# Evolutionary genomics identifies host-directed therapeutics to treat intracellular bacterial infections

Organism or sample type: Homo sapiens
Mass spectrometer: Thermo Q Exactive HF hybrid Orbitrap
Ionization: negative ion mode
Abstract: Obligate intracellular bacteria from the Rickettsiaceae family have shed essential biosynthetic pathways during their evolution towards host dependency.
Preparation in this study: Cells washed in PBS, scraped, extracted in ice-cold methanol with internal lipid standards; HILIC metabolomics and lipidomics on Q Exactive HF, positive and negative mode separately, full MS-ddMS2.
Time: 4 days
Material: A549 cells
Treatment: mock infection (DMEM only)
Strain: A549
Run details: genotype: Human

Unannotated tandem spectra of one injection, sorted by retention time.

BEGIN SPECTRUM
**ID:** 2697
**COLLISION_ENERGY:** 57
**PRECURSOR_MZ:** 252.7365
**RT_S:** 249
80.9168 [100]
252.7367 [81]
78.9189 [23]
129.9907 [3]
104.9246 [3]
END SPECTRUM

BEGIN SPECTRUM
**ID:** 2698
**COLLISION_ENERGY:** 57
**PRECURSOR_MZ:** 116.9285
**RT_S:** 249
73.0295 [100]
116.9285 [17]
99.9257 [13]
99.0087 [10]
END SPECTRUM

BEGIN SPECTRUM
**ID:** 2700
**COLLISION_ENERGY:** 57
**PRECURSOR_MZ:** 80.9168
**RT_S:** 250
80.9168 [100]
END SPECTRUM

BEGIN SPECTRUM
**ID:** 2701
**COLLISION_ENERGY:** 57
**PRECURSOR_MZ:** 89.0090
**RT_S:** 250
71.0139 [100]
87.0087 [78]
END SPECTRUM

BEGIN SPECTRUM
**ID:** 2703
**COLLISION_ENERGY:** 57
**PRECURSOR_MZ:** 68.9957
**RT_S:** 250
68.9957 [100]
61.8909 [6]
63.4840 [5]
58.5343 [5]
50.5217 [5]
END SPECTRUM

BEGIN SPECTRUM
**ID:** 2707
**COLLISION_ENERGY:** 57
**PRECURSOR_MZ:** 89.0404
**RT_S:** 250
71.0138 [100]
87.0088 [43]
66.1000 [22]
END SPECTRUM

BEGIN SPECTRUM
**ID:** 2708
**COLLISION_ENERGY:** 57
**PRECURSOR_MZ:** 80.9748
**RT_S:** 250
80.9168 [100]
END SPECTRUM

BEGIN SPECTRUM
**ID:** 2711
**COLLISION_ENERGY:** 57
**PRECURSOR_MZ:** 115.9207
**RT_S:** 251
115.9207 [100]
99.9258 [57]
113.5904 [3]
105.2054 [3]
65.9534 [3]
53.4988 [3]
70.6715 [3]
88.3556 [3]
54.1326 [3]
END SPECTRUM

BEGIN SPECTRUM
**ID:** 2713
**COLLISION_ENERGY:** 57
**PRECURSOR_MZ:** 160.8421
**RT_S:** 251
160.8422 [100]
142.9247 [8]
127.9690 [3]
135.8350 [3]
END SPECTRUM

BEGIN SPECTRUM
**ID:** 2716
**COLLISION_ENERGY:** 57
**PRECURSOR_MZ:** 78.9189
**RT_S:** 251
78.9189 [100]
END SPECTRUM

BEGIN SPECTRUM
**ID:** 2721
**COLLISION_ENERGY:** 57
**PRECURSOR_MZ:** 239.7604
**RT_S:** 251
160.8421 [100]
239.7605 [36]
78.9190 [8]
158.8462 [6]
END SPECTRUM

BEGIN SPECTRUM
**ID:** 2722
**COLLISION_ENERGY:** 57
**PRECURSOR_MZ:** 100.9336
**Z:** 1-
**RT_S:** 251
100.9334 [100]
98.9134 [29]
78.9516 [25]
END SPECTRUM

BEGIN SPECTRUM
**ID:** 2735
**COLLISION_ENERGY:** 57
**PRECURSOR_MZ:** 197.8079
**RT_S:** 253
162.8391 [100]
197.8078 [92]
160.8422 [35]
154.0706 [13]
END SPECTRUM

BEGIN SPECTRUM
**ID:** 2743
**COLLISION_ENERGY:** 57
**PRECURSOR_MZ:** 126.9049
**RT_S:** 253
126.9049 [100]
81.2473 [1]
97.6699 [1]
65.8118 [1]
55.0505 [1]
END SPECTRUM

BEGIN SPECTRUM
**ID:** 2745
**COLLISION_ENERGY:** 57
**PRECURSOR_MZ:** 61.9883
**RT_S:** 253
61.9882 [100]
END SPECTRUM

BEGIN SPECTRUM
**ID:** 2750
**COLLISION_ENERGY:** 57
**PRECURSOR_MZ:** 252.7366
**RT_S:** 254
80.9168 [100]
252.7366 [87]
78.9188 [28]
END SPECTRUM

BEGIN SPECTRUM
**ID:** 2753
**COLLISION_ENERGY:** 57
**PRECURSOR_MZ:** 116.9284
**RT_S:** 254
73.0295 [100]
116.9284 [17]
99.9257 [16]
99.0087 [9]
END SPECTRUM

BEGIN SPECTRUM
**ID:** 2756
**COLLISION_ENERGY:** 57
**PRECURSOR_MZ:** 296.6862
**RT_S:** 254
296.6862 [100]
80.9168 [70]
78.9189 [34]
112.9855 [3]
220.8579 [3]
113.9276 [2]
END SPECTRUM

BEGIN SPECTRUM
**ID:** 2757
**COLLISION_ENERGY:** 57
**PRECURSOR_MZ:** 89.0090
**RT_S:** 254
71.0138 [100]
87.0086 [92]
76.5420 [37]
END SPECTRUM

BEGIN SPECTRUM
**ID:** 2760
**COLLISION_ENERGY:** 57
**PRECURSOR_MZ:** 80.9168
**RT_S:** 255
80.9168 [100]
END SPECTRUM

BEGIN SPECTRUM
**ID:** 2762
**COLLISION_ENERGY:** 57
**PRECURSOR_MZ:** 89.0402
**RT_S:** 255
71.0138 [100]
87.0089 [66]
70.0177 [19]
END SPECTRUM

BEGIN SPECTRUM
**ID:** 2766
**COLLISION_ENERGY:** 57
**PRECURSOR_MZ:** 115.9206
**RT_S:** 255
115.9206 [100]
99.9258 [65]
71.6014 [4]
68.4791 [4]
75.8526 [4]
60.2889 [4]
END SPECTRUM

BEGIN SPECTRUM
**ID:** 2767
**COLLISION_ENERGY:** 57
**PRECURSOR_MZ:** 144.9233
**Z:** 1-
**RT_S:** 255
115.9206 [100]
80.9958 [21]
104.9952 [12]
99.9257 [11]
54.9528 [9]
END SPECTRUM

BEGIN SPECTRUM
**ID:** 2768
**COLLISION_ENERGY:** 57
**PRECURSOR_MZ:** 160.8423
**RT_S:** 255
160.8423 [100]
142.9250 [6]
END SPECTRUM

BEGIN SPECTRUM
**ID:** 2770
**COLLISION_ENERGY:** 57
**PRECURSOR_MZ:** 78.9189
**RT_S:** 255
78.9189 [100]
END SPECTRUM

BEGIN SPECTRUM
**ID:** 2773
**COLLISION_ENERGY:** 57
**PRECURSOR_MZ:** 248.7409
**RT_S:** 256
78.9189 [100]
248.7412 [77]
80.9168 [6]
194.9535 [3]
END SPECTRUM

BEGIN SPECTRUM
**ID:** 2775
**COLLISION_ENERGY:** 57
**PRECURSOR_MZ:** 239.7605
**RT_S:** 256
160.8420 [100]
239.7607 [31]
78.9188 [10]
158.8458 [7]
148.0708 [3]
END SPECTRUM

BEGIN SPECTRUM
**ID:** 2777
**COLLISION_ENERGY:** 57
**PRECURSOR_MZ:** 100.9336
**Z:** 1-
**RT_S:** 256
100.9335 [100]
63.9295 [35]
95.1102 [35]
55.0587 [31]
END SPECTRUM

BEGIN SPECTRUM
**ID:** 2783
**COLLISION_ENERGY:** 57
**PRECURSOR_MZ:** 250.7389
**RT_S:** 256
250.7390 [100]
78.9189 [75]
80.9168 [60]
END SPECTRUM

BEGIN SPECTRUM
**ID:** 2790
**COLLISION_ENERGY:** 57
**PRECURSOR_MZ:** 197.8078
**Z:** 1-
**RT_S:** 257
162.8391 [100]
197.8077 [74]
160.8420 [34]
154.0700 [5]
78.9187 [4]
END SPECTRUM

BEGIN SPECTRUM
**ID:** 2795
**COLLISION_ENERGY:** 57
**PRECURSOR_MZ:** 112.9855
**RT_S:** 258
68.9957 [100]
112.9857 [4]
END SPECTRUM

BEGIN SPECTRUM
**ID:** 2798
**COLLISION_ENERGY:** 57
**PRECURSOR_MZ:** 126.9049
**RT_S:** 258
126.9049 [100]
53.8241 [1]
78.4234 [1]
73.5168 [1]
84.3683 [1]
78.2386 [1]
53.2358 [1]
52.3871 [1]
110.0794 [1]
END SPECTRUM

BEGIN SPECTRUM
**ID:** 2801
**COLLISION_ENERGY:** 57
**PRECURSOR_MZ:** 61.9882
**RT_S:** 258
61.9882 [100]
END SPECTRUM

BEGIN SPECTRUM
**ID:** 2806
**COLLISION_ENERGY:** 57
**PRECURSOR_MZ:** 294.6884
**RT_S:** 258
294.6884 [100]
78.9188 [87]
80.9169 [52]
END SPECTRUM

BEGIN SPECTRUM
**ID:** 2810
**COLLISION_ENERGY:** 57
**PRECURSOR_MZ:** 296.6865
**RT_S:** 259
296.6864 [100]
80.9168 [75]
78.9188 [40]
END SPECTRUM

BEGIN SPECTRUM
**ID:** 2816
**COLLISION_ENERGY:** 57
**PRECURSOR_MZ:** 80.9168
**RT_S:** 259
80.9168 [100]
END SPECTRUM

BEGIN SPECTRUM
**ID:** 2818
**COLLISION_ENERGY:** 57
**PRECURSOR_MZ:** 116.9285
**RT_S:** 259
73.0295 [100]
116.9285 [38]
99.9258 [30]
99.0087 [10]
END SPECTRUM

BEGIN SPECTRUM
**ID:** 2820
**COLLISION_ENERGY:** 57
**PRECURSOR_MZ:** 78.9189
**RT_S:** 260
78.9189 [100]
END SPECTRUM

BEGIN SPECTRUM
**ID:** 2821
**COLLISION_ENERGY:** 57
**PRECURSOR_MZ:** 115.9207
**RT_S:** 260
115.9207 [100]
99.9258 [69]
91.9427 [6]
103.5231 [6]
106.6323 [5]
51.1485 [5]
65.4818 [5]
59.3045 [4]
56.1112 [4]
END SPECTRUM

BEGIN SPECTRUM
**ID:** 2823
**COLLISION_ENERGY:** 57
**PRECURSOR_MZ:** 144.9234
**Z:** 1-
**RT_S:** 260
115.9205 [100]
99.9265 [24]
80.9956 [22]
99.0012 [16]
58.0042 [14]
END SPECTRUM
